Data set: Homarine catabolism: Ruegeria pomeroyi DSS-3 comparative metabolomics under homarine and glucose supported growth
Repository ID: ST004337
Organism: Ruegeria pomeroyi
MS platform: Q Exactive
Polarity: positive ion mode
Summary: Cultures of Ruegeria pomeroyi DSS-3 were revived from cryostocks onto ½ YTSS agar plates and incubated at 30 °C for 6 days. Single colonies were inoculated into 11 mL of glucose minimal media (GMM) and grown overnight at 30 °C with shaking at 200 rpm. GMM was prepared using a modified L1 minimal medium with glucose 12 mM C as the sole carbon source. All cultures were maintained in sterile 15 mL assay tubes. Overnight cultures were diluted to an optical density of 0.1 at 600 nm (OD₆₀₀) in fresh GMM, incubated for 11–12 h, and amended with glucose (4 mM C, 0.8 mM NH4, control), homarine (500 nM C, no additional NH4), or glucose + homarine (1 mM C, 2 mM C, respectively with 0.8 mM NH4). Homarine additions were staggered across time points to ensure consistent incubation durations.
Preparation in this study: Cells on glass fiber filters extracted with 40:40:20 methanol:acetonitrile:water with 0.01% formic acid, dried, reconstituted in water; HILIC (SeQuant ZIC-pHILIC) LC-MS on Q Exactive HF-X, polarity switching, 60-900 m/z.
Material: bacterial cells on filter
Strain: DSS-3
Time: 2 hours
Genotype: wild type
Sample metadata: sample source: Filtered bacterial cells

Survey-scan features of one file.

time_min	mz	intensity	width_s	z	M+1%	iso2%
11.98	338.046	1.8e4	5	-	-	-
12.00	116.035	4.5e4	16	-	-	-
12.00	193.983	4.0e4	13	-	-	-
12.00	199.000	3.3e4	10	-	-	-
12.00	307.096	3.1e4	10	-	-	-
12.00	109.076	1.9e4	29	-	-	-
12.00	360.028	1.8e4	8	-	-	-
12.00	303.067	1.6e4	10	-	-	-
12.01	88.040	1.8e5	15	-	-	-
12.01	212.022	6.8e4	14	-	-	-
12.01	199.991	5.2e4	14	-	-	-
12.01	140.037	3.7e4	56	-	-	-
12.01	333.028	3.2e4	11	-	-	-
12.01	122.027	2.7e4	58	-	-	-
12.01	156.027	2.1e4	14	-	-	-
12.01	325.062	1.7e4	14	-	-	-
12.03	355.011	2.0e4	10	-	-	-
12.05	120.066	6.7e4	15	-	-	-
12.05	347.044	3.3e4	14	-	-	-
12.05	254.045	3.2e4	12	-	-	-
12.05	136.049	1.9e4	11	-	-	-
12.06	105.043	1.4e5	12	-	-	-
12.06	335.064	7.3e4	17	-	-	-
12.06	369.026	1.7e4	19	-	-	-
12.09	258.108	3.4e4	13	-	-	-
12.09	198.037	2.7e4	10	-	-	-
12.09	352.909	2.5e4	39	-	-	-
12.09	164.055	2.3e4	13	-	-	-
12.09	478.865	2.2e4	22	-	-	-
12.09	552.871	1.8e4	24	-	-	-
12.11	310.113	6.8e4	12	-	-	-
12.11	161.129	3.2e4	87	-	-	-
12.11	376.078	1.7e4	11	-	-	-
12.13	173.021	1.1e5	13	-	-	-
12.13	176.103	1.0e5	17	-	-	-
12.13	250.092	7.0e4	12	-	-	-
12.13	294.962	4.7e4	12	-	-	-
12.13	140.011	4.4e4	16	-	-	-
12.13	198.085	3.7e4	13	-	-	-
12.13	259.092	1.9e4	13	-	-	-
12.14	159.076	7.6e4	12	-	-	-
12.14	320.083	7.2e4	12	-	-	-
12.14	216.985	5.6e4	12	-	-	-
12.14	314.075	5.3e4	11	-	-	-
12.14	142.123	2.0e4	25	-	-	-
12.16	306.129	2.0e5	10	1	12	-
12.16	98.985	1.1e5	12	-	-	-
12.16	227.064	9.3e4	11	-	-	-
12.16	195.003	7.4e4	13	-	-	-
12.16	272.980	7.1e4	12	-	-	-
12.16	250.998	4.1e4	12	-	-	-
12.16	354.096	2.6e4	12	-	-	-
12.16	342.065	2.6e4	13	-	-	-
12.17	328.111	6.9e4	11	-	-	-
12.17	249.046	2.2e4	13	-	-	-
12.17	142.050	1.7e4	12	-	-	-
12.17	272.074	1.7e4	8	-	-	-
12.19	188.055	3.2e4	12	-	-	-
12.19	276.167	1.9e4	15	-	-	-
12.19	350.957	1.8e4	14	-	-	-
12.21	243.059	2.9e4	13	-	-	-
12.21	474.894	2.2e4	38	-	-	-
12.23	275.135	3.5e4	10	-	-	-
12.23	273.119	3.1e4	10	-	-	-
12.23	227.081	2.3e4	10	-	-	-
12.23	184.980	1.9e4	12	-	-	-
12.23	274.932	1.8e4	33	-	-	-
12.23	182.997	1.8e4	10	-	-	-
12.24	167.023	2.1e5	9	1	4	-
12.24	189.005	5.3e4	11	-	-	-
12.24	162.998	4.6e4	11	-	-	-
12.24	150.091	1.9e4	34	-	-	-
12.24	311.056	1.7e4	6	-	-	-
12.24	226.047	1.7e4	11	-	-	-
12.24	202.032	1.7e4	8	-	-	-
12.26	154.053	9.3e4	12	-	-	-
12.26	396.916	2.7e4	36	-	-	-
12.28	116.071	1.4e5	12	1	7	-
12.28	98.061	1.2e5	12	-	-	-
12.28	246.156	4.7e4	18	-	-	-
12.30	325.043	3.8e4	13	-	-	-
12.33	258.021	2.3e4	11	-	-	-
12.33	238.976	1.7e4	10	-	-	-
12.33	175.026	1.6e4	10	-	-	-
12.34	216.995	1.7e5	11	-	-	-
12.34	182.970	6.3e4	9	-	-	-
12.34	139.050	2.0e4	33	-	-	-
12.34	214.057	1.9e4	8	-	-	-
12.34	165.071	1.7e4	23	-	-	-
12.36	127.025	8.5e4	11	-	-	-
12.36	195.013	7.4e4	11	-	-	-
12.36	261.121	7.2e4	59	1	15	-
12.36	170.012	3.3e4	10	-	-	-
12.36	257.074	3.0e4	12	-	-	-
12.36	172.024	2.9e4	11	-	-	-
12.36	218.150	2.7e4	17	-	-	-
12.38	190.057	3.7e4	10	-	-	-
12.38	232.968	3.4e4	10	-	-	-
12.38	232.019	3.2e4	13	-	-	-
12.39	384.998	2.8e4	8	-	-	-
